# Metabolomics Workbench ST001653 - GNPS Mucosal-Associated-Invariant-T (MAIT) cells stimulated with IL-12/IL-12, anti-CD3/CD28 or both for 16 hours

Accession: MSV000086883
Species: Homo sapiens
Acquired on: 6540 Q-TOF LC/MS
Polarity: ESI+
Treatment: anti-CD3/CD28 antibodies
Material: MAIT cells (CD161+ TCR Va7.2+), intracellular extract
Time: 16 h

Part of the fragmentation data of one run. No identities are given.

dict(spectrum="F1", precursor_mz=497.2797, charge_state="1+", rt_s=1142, mass_to_charge=[497.2772,158.9630,226.9523,69.0328,112.0111,90.9765,435.2604,225.1058,369.1531,367.1481,346.0627,74.0295,140.0680,372.9287,420.7997,421.7249,421.1406,335.3045], intensity=[999,390,348,243,231,166,157,123,105,87,84,76,74,74,69,66,65,57])

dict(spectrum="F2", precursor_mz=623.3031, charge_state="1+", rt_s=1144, mass_to_charge=[623.3024,203.1008,288.9214,453.2542,495.7346,227.9538,352.8935,353.7037,351.8272,591.2234,418.8837,365.8356,580.7385,555.5635,326.3803], intensity=[999,52,34,32,23,21,13,11,9,8,7,6,6,6,5])

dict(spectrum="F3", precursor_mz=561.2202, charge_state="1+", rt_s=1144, mass_to_charge=[561.2194,475.1822,127.0751,476.1824,389.2484,69.0329,90.9748,436.1308,289.9214,344.8704,435.1496,477.1875,460.1885,221.1804,119.8419,445.2579,485.3303,129.0805], intensity=[999,152,94,74,71,70,63,56,48,44,37,35,34,26,25,23,22,22])

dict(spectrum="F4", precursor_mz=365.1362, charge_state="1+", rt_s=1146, mass_to_charge=[243.0966,365.1378,308.2752,126.0518,77.0376,279.2038,240.2331,245.1680,235.1304,193.0088,262.2097,321.1200,235.0704,284.1508,309.0613,307.2739,116.0783,203.0489], intensity=[999,853,710,457,385,345,334,334,327,266,257,230,185,178,169,160,159,124])

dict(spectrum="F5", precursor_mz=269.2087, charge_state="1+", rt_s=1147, mass_to_charge=[80.9493,71.0858,198.8717,255.1336,192.1761,104.9801,81.0728,252.8433,220.7552,80.9739,170.0111,136.9480,235.8643,235.0008], intensity=[999,483,236,229,229,192,147,138,112,106,78,68,46,40])

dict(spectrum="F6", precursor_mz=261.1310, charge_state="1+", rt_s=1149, mass_to_charge=[261.1308,193.0127,85.1014,180.1393,182.1146,214.2147,159.8508,77.0039,180.1827,127.1094,187.1238], intensity=[999,96,93,91,63,40,18,12,11,10,8])

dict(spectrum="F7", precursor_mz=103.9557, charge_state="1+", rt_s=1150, mass_to_charge=[60.0808,80.0497,60.9611,80.0801], intensity=[999,546,265,30])

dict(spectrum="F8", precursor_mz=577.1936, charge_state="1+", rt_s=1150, mass_to_charge=[577.1948,149.0345,561.3125,211.0916,442.7848,90.9769,520.2645,226.9477,519.2563,87.0421,383.6951,158.9640,216.9241,145.0813,574.8511,464.8048,344.8585,518.1335], intensity=[999,250,233,227,226,192,192,191,182,169,167,165,163,157,148,131,121,113])

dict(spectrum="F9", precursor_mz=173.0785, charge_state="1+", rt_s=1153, mass_to_charge=[92.9023,146.8937,133.0748,72.9362,119.0601,119.0720], intensity=[999,516,473,461,358,171])

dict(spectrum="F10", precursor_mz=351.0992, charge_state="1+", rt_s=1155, mass_to_charge=[186.2214,138.0996,80.9462,140.1395,71.0845,90.9763,137.0920,169.0139,320.2448,214.9188,306.1701,158.9605,85.1004,160.1315,139.1759,140.1637,80.9749,196.0065], intensity=[999,281,278,232,211,196,194,98,96,92,82,75,68,60,44,31,28,27])

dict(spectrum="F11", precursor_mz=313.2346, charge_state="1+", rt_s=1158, mass_to_charge=[313.2342,91.0535,149.0230,92.0574,283.2538,150.0309,107.0834,255.2495,163.8786,80.9468,83.0094,91.1040], intensity=[999,635,248,175,78,64,46,45,42,37,33,20])

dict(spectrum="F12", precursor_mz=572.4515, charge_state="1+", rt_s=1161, mass_to_charge=[572.4502,283.2635,215.1281,216.1287,112.9559,284.2674,360.1382,369.2304,150.0144,81.0689,410.2717,369.9233,467.1447,82.0371,368.8698,356.9059,309.2797,174.0118], intensity=[999,481,434,109,108,95,78,54,51,51,47,47,46,45,44,44,40,36])

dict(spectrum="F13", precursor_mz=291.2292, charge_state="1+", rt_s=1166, mass_to_charge=[210.8744,170.9052,192.9492,109.0620,274.1765,249.1433,134.8310], intensity=[999,971,845,794,617,377,149])

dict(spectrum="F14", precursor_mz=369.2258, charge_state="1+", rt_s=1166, mass_to_charge=[301.1400,369.2239,310.3105,354.3365,71.0848,90.9750,238.9922,197.0886,302.1404,124.0738,267.7582,229.1943,120.1030,359.0010,352.3195,302.1638,105.0989,239.1736], intensity=[999,990,550,318,199,189,131,95,93,91,82,82,80,78,76,65,62,60])

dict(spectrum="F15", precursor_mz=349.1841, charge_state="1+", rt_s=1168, mass_to_charge=[349.1823,201.1612,81.0694,147.0382,83.0827,319.2206,180.8607,205.1188,252.1521,177.1102,306.2005,108.8942,119.0818,195.1293,250.1482,164.9050,64.9792,254.1934], intensity=[999,117,87,85,84,83,81,67,46,44,39,35,33,31,30,27,20,14])

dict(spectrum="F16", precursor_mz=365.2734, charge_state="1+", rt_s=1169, mass_to_charge=[126.0533,262.2117,90.9761,259.8585,308.2759,307.2726,195.9971,240.2318,262.9292,335.1831,224.9136,234.0699,218.8610,88.0770,71.0510,180.1371,263.2158,309.2822], intensity=[999,988,689,661,572,556,540,372,350,340,310,303,302,276,212,210,191,180])

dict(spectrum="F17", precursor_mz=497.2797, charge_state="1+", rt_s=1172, mass_to_charge=[497.2792,226.9496,90.9765,139.0343,158.9625,378.9193,298.1453,227.0656,301.1377,466.1040,383.1863,466.1925,473.2599,195.1338,423.7803,311.2940,403.3307,87.0464], intensity=[999,330,256,153,133,117,109,96,89,87,82,80,80,66,63,61,61,55])

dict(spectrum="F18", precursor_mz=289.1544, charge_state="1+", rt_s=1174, mass_to_charge=[90.9767,74.0589,99.0429,89.0592,145.0999,62.9827,243.9370,178.9427,87.8742,91.0049,173.9426,89.0915,91.0239], intensity=[999,362,361,325,206,165,92,89,83,66,65,40,35])

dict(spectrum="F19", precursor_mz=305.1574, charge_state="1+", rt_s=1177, mass_to_charge=[305.1566,90.9768,203.1440,88.0228,251.0204,274.1465,134.8917,247.7652,89.0571,216.0996,91.0181], intensity=[999,168,90,64,32,20,11,10,10,8,6])

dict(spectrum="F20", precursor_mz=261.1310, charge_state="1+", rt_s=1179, mass_to_charge=[261.1313,147.0776,164.0626,223.0988,216.8076,147.1209], intensity=[999,115,77,50,15,7])

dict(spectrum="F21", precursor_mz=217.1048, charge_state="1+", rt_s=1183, mass_to_charge=[80.9482,217.1022,130.0869,186.1266,81.0325,142.9095,80.9988,142.9317,130.1266,130.1499], intensity=[999,564,539,403,344,203,70,44,25,22])

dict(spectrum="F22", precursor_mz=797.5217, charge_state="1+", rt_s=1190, mass_to_charge=[797.5217,729.5207,449.8326,557.2335,663.9253,400.9080,663.1878,765.4630,571.6884,226.9481,451.2630,701.1912,752.2083,343.8947,274.0533,731.2728,638.7787,90.9727], intensity=[999,49,36,33,32,26,24,21,20,19,18,16,16,15,13,11,11,10])

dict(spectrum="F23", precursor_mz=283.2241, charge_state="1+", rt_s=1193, mass_to_charge=[283.2245,114.9604,64.9763,80.9469,240.2263,268.1849,60.0784,146.9092,267.8852,113.9878,240.2712,115.0227,114.0063], intensity=[999,886,626,423,403,396,338,108,56,55,34,31,20])

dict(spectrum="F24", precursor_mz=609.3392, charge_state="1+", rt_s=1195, mass_to_charge=[609.3390,432.2750,200.9506,577.4350,490.1888,542.3164,213.1481,197.0804,550.0951,544.3313,277.1412], intensity=[999,12,9,9,9,8,7,6,5,5,5])

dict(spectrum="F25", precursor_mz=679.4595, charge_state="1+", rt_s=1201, mass_to_charge=[679.4593,91.0658], intensity=[999,7])

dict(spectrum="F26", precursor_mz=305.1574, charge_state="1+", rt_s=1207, mass_to_charge=[305.1567,119.0859,113.0576,141.0499,96.0435,80.9443,233.0708,185.9272,135.1154,187.0340,233.1903,237.1093,189.8836,91.9782,113.0951,91.0529,231.0543,296.1718], intensity=[999,122,111,100,92,86,75,51,51,47,42,42,41,33,24,19,16,9])

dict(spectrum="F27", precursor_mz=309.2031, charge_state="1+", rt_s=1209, mass_to_charge=[309.2022,142.9388,71.0855,140.9603,69.0717,203.0876,100.0757,90.9759,161.0937,142.9733,69.0916,262.3055,91.0329,203.1571,141.0083], intensity=[999,317,303,231,177,170,169,111,69,37,30,22,17,11,11])

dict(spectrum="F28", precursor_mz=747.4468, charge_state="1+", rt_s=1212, mass_to_charge=[679.4585,680.4639,681.4635,747.4482,175.0385,362.9211,567.2012,731.5041,547.2908,103.0751,555.8668,368.6879,133.0854], intensity=[999,412,161,137,32,32,31,29,26,23,22,21,21])

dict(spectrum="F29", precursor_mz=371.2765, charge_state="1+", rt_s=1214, mass_to_charge=[371.2765,67.0153,82.9432,73.0291,133.0841,97.0252,299.1842,71.0846,158.9624,83.0830,184.8827,311.3124,321.1131,269.2651], intensity=[999,27,25,23,22,16,15,15,15,12,11,11,10,8])

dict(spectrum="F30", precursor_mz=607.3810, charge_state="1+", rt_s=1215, mass_to_charge=[607.3809,563.3436,104.1067,571.3522,569.7130,336.9257,564.3550,551.2301,448.2647,425.2435,541.1971,584.7580,200.9527,339.2885,605.8557,213.1661,371.0244,288.9234], intensity=[999,37,27,24,22,21,21,19,17,17,16,16,15,13,10,9,9,9])

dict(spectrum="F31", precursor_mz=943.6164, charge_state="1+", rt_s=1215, mass_to_charge=[943.6164,498.8945,546.1094,616.0879,899.5801,226.9479,88.0477,606.7515,584.8522,860.6785,940.4829,764.7432,809.5798,500.1788,601.1201,481.0265], intensity=[999,19,15,12,11,10,9,9,8,7,6,6,6,6,5,5])

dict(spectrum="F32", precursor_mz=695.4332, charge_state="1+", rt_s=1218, mass_to_charge=[695.4332,662.3640,686.9504,637.4285,222.1342,493.2788,619.9030,651.3893,627.3462,666.3813,397.8837,652.4057,278.8854,679.3987,483.0539,440.2090,679.7398,692.1858], intensity=[999,23,21,15,14,14,13,13,12,12,12,11,10,10,9,9,9,8])

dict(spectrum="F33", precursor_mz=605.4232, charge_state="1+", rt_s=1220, mass_to_charge=[605.4229,571.3530,571.8589,572.3628,572.8589,269.1660,547.3835,527.8391,137.0604,246.9426,67.0522,81.0311,104.1057,248.1140,271.1510,402.8130,429.2643], intensity=[999,127,81,27,19,12,12,10,10,10,10,8,7,7,5,5,5])

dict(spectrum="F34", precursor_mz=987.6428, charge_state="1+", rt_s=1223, mass_to_charge=[987.6422,613.1837,674.4042,179.9612,818.2184,921.0936,715.8721,977.6423,728.1226,559.2610,498.8906,613.1385,942.4947,488.8562,854.8116,789.9310,463.1911,925.6196], intensity=[999,34,29,22,18,17,16,16,15,15,15,15,14,13,13,12,11,10])

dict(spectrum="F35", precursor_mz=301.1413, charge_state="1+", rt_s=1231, mass_to_charge=[91.0552,189.0182,102.0894,104.1056,104.0673,80.9459,214.1123,60.0032,172.0193,271.0374,89.1241,91.0994,60.0320,102.1227], intensity=[999,555,479,334,327,305,285,140,79,70,67,50,47,42])

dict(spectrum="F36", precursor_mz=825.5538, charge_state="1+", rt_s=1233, mass_to_charge=[825.5532,456.0518,518.3123,275.1311,486.8666,526.3003,184.0707,624.0111,666.4609,537.9043,329.2295,707.4813,611.3323,791.4866,420.8824,624.9575,554.8503,571.4659], intensity=[999,19,17,14,13,13,12,11,10,9,9,9,8,8,7,7,6,6])

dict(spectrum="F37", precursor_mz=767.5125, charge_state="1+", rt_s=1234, mass_to_charge=[767.5116,184.0694,627.5330,71.0857,221.1373,748.8747,226.9480,578.3788,735.9056,665.4059,133.0832,483.2622,553.3210,537.3318,750.5015,471.3313,227.2103,663.1602], intensity=[999,72,44,32,32,32,31,30,30,30,28,27,27,25,23,23,23,23])

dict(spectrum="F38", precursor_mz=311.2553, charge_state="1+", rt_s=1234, mass_to_charge=[311.2553,139.0531,60.0819,146.9090,257.2772,83.0848,296.3307,90.9760,154.9934,85.0268,149.0234,123.0268,98.9735,148.9136,97.0995,227.1477,147.1086,176.9207], intensity=[999,320,231,228,205,204,202,189,170,158,157,135,133,101,87,80,62,58])

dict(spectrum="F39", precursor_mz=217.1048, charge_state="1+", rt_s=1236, mass_to_charge=[217.1026,162.1353,184.2053,127.1550,214.7525,127.1687], intensity=[999,645,501,181,115,83])

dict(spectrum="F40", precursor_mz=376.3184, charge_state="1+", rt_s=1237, mass_to_charge=[376.3185,232.0770,291.7986,90.9766,118.9703,250.0844,106.9514,185.0831,91.9790,216.1098,182.8914,223.1491,232.1243,123.1196,266.2055,117.9591,143.0939,291.8470], intensity=[999,237,142,128,113,107,75,70,69,68,62,62,26,24,22,17,15,12])

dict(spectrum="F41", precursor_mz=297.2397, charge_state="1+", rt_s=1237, mass_to_charge=[297.2390,80.9476,195.0483,93.0689,199.0842,224.9153,198.2071,125.0933,81.0680,283.0469,240.2315,67.0538,198.1838,67.0622,283.0650,195.0913,80.9866,185.2228], intensity=[999,286,244,223,157,138,127,119,103,88,87,79,51,44,22,19,16,11])

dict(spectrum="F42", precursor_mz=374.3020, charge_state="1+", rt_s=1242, mass_to_charge=[374.3022,90.9783,80.0241,133.0242,131.0689,234.0746,87.0430,185.1321,345.1993,252.1351,146.9113,309.2039,343.2243,202.8422,239.8943,133.0472,250.1390], intensity=[999,111,61,51,46,41,29,28,21,19,19,18,17,15,14,10,8])

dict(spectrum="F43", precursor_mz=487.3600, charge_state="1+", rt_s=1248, mass_to_charge=[487.3600,233.0664,123.0397,189.1454,216.9209,405.2215,71.0858,454.7668,323.2555,285.2184,350.8870,69.0689,146.9087,97.0999,207.0930,268.1251,469.4336,472.3119], intensity=[999,72,58,45,44,40,36,34,33,32,31,31,30,30,27,26,26,24])

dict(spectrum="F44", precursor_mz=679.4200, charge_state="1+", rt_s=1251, mass_to_charge=[679.4187,606.4739,160.0364,523.4866,408.9185,282.1723,631.4819,263.2200,597.4037,470.3272,463.3001,185.0402,227.1275,492.3703,170.0930,556.3556,353.1660,414.2631], intensity=[999,54,38,38,37,36,34,33,31,24,23,22,22,19,19,17,17,15])

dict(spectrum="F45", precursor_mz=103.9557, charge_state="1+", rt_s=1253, mass_to_charge=[60.0803,60.1055,100.5575], intensity=[999,34,23])

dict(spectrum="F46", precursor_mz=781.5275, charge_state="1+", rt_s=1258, mass_to_charge=[781.5269,184.0731,310.0352,444.8587,218.9209,357.1389,527.9695,753.5575,191.0463,218.0774,112.0356,749.6047,579.3081,417.2575,743.3405,101.0944,277.1380,433.2819], intensity=[999,111,26,22,19,17,17,15,15,15,14,14,14,13,13,11,11,11])

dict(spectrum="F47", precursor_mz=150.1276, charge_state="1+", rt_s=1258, mass_to_charge=[135.1037,150.1263,82.0662,121.0878,136.0952,120.0432,120.1303,95.8962,121.1238,121.8485], intensity=[999,912,564,557,510,298,151,138,88,47])

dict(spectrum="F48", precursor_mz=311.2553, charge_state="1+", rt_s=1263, mass_to_charge=[311.2563,90.9770,71.0837,141.9951,85.9986,149.0237,253.1402,176.9196,60.0804,146.9090,122.0588,268.7687,296.7589,158.9630,146.9405,86.0348,142.0547], intensity=[999,478,423,393,275,261,206,206,195,177,102,87,86,59,24,17,10])

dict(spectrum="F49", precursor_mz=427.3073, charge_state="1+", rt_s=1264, mass_to_charge=[427.3046,395.2914,158.9633,90.9766,71.0855,311.2950,176.9183,136.9873,148.1310,329.1434,396.2827,74.9284,369.2137,204.9542,153.0990,380.4229,316.8662,253.1016], intensity=[999,281,190,106,91,71,70,63,54,53,52,49,45,37,29,28,28,25])

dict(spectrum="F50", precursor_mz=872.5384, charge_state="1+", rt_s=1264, mass_to_charge=[804.5495,805.5532,872.5328,806.5561,621.4865,86.0948,745.4738,747.4736,313.2741,805.8416,805.3779], intensity=[999,357,137,125,70,52,33,31,21,21,20])

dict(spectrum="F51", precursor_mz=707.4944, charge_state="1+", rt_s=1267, mass_to_charge=[707.4919,673.9237,430.1543,670.9109,676.8578,133.0858,377.2609,668.2708,551.3743,664.4521,367.2481,177.1102,434.2930,436.8671,288.9194,265.1407,132.0701,550.4191], intensity=[999,40,34,27,26,26,24,23,22,22,21,21,20,20,19,17,15,14])

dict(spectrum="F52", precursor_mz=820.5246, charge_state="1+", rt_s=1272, mass_to_charge=[820.5260,754.5342,761.4473,162.9566,762.4561,695.4582,184.0743,71.0722,86.0975,756.5555,755.5412,551.4872,545.3355,804.5601,494.2878,752.5785,599.4996,814.0843], intensity=[999,662,277,151,144,135,104,97,81,72,68,59,58,55,55,52,51,49])

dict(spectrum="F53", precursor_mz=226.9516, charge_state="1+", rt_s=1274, mass_to_charge=[90.9756,109.0987,197.1270,185.1052,114.0638,119.0931,86.0042,197.8200,91.0163,109.1221,109.1375], intensity=[999,356,188,176,171,81,79,70,34,32,23])

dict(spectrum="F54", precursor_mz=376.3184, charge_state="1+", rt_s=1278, mass_to_charge=[376.3191,90.9773,89.0591,243.9327,87.0418,134.0650,105.0709,215.1743,333.2952,317.8206,89.0850,91.0166,89.1146,333.3438,373.1093,134.1169,244.0027], intensity=[999,313,309,167,139,105,91,52,49,38,24,12,10,8,8,7,7])

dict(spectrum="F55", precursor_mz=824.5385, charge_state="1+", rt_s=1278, mass_to_charge=[756.5503,757.5527,824.5392,697.4781,86.0963,758.5525,283.2598,146.9816,573.4818,575.4998,507.8210,802.8086,794.0236,226.9520,469.9199,690.2049,758.0988,679.4674], intensity=[999,498,185,107,71,55,51,46,43,41,38,30,29,28,28,27,27,26])

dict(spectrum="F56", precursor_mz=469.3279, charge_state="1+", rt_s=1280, mass_to_charge=[469.3265,84.0798,91.9804,135.1150,181.1181,453.7787,111.0362,437.2896,74.0957,71.0830,253.0807,304.1985,273.7900,438.3011,181.1538,429.3674,301.2750,453.2616], intensity=[999,319,309,203,203,181,181,172,166,157,148,142,141,136,119,112,101,97])

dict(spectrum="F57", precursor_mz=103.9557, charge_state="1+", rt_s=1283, mass_to_charge=[60.0802,61.0850,60.3200,60.4828,71.3452], intensity=[999,805,130,61,61])

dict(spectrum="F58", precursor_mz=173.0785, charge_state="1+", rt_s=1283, mass_to_charge=[84.0438,79.0268,123.9336,146.0929,119.9755,159.8156,69.9940], intensity=[999,235,160,132,94,88,52])

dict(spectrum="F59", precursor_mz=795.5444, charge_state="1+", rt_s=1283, mass_to_charge=[795.5403,227.1977,731.1567,506.8205,133.0844,766.5542,650.1243,475.3331,184.0723,544.8928,90.9763,729.3608,508.9178,164.0071,727.5022,618.4587,534.1030,508.3748], intensity=[999,179,83,66,55,50,50,50,49,49,47,46,45,39,36,36,35,34])

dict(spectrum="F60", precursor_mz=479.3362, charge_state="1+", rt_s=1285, mass_to_charge=[479.3336,71.0844,133.0871,441.2994,62.9817,465.3759,80.9485,220.0483,235.1628,242.7689,349.2342,445.7383,449.3182,310.3082,177.1131,327.1361,325.0230,89.0577], intensity=[999,119,67,52,52,52,47,42,36,35,31,28,28,26,26,26,24,23])

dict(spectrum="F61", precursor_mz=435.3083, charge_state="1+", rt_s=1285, mass_to_charge=[435.3118,355.1360,306.1908,109.1001,269.2430,67.0147,251.1238,92.9795,173.0990,276.8716,222.9625,403.2485,220.9331,275.1619,133.0994,70.0265,138.9052,199.0726], intensity=[999,143,135,131,123,115,110,101,100,97,96,91,90,89,83,78,67,63])

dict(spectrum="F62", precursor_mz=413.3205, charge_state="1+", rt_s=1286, mass_to_charge=[413.3218,399.7494,355.2539,76.9967,111.0435,301.1415,175.1088,161.0675,159.1135,71.0863,304.1963,339.2470,359.1783,351.1920,261.1326,288.9561,410.8093,340.2848], intensity=[999,91,61,57,56,46,46,44,35,24,23,22,18,17,13,13,12,11])

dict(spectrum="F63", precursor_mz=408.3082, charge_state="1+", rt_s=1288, mass_to_charge=[81.0189,250.1774,94.0264,221.1753,150.0877,164.1049,108.0419,343.1938,206.1501,266.1736,251.1803,67.0013,267.1751,178.1184,165.1103,95.0354,85.1006,109.1025], intensity=[999,434,410,211,210,185,182,154,145,131,129,94,87,84,79,71,67,61])

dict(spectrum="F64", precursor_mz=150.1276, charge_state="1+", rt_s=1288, mass_to_charge=[135.0903,150.1261,136.1043,94.0619,134.0945,122.0905,135.1640,135.1383], intensity=[999,992,717,331,253,221,171,56])

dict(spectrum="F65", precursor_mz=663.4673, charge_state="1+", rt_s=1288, mass_to_charge=[663.4650,607.3888,133.0863,580.4602,495.2547,553.8362,508.4374,487.3669,111.0059,491.3957,630.4080,608.3932,589.3989,461.1540,239.1438,521.9843,240.0575,101.0583], intensity=[999,210,185,162,135,92,88,85,85,82,81,62,61,59,56,54,53,53])

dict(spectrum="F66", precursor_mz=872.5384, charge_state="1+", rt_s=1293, mass_to_charge=[804.5486,805.5543,872.5397,806.5552,86.0973,745.4786,747.4789,807.5695,746.4762,281.1319,687.4919,621.4815], intensity=[999,663,217,154,76,74,33,30,27,27,24,21])

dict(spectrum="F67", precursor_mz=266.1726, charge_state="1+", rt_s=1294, mass_to_charge=[85.9989,148.0614,107.0830,210.1524,76.9962,152.0370,236.1657,121.0626,90.9737,98.9837,77.0148,77.9721,210.1895,148.1061,77.0470,121.0791,77.0348,249.8947], intensity=[999,921,724,612,584,475,210,190,135,97,81,69,66,60,49,45,40,36])

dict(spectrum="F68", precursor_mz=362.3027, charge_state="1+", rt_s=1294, mass_to_charge=[90.9761,362.3003,262.2132,89.0603,273.7994,126.0490,226.9483,158.9661,181.9254,307.2762,67.0513,257.1357,300.9056,198.2497,217.0538,261.0428,160.9974,254.9402], intensity=[999,204,200,183,155,112,103,90,75,71,56,47,46,40,35,33,28,25])

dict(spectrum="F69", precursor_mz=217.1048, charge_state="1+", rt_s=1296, mass_to_charge=[217.1054,156.1715,82.9442,67.0553,69.0686,161.1258,140.1050,91.0267,214.9877], intensity=[999,452,415,265,243,120,107,101,46])

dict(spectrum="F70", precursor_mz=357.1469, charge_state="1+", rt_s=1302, mass_to_charge=[357.1448,90.9763,86.0959,282.2842,102.9542,199.9621,252.2716,88.0214,325.1644,280.1803,206.9533,238.3030,354.9896,328.6728,200.0277], intensity=[999,204,148,114,99,98,87,68,50,43,41,14,10,8,7])

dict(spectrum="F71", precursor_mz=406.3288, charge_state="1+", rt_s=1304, mass_to_charge=[81.0184,360.3237,94.0262,250.1790,406.3284,361.3265,362.3055,164.1040,221.1748,206.1516,266.1720,150.0882,136.0724,178.1205,95.0341,192.1350,151.0956,248.1571], intensity=[999,879,530,464,425,238,179,154,153,145,107,82,78,69,69,60,60,53])

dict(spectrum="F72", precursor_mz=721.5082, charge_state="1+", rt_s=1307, mass_to_charge=[721.5077,60.0811,664.4642,117.0897,569.3560,690.6674,540.4716,665.4727,648.0237,383.1840,357.1433,109.0990,83.0837,226.9536,61.0856,352.2760,162.0965,397.2715], intensity=[999,276,100,39,29,28,28,27,26,24,21,20,20,19,19,18,18,18])

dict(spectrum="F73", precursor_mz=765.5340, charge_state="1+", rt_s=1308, mass_to_charge=[765.5314,750.7820,81.0705,101.0598,205.0786,565.3790,725.3740,433.8479,494.8300,253.1140,584.3176,185.0770,357.1451,579.4529,624.4063,495.4408,607.7785,283.0890], intensity=[999,63,48,45,41,32,30,29,29,28,25,24,24,22,22,20,20,20])

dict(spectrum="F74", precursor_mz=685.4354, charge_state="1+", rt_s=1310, mass_to_charge=[685.4362,620.0027,487.3005,83.0076,641.0822,343.0148,430.0869,431.0839,281.2422,233.1755,377.9098,288.9161,513.2689,502.3663,423.3028,481.1666,483.1722,421.3291], intensity=[999,42,38,31,29,28,26,26,25,23,23,22,22,19,17,17,16,14])
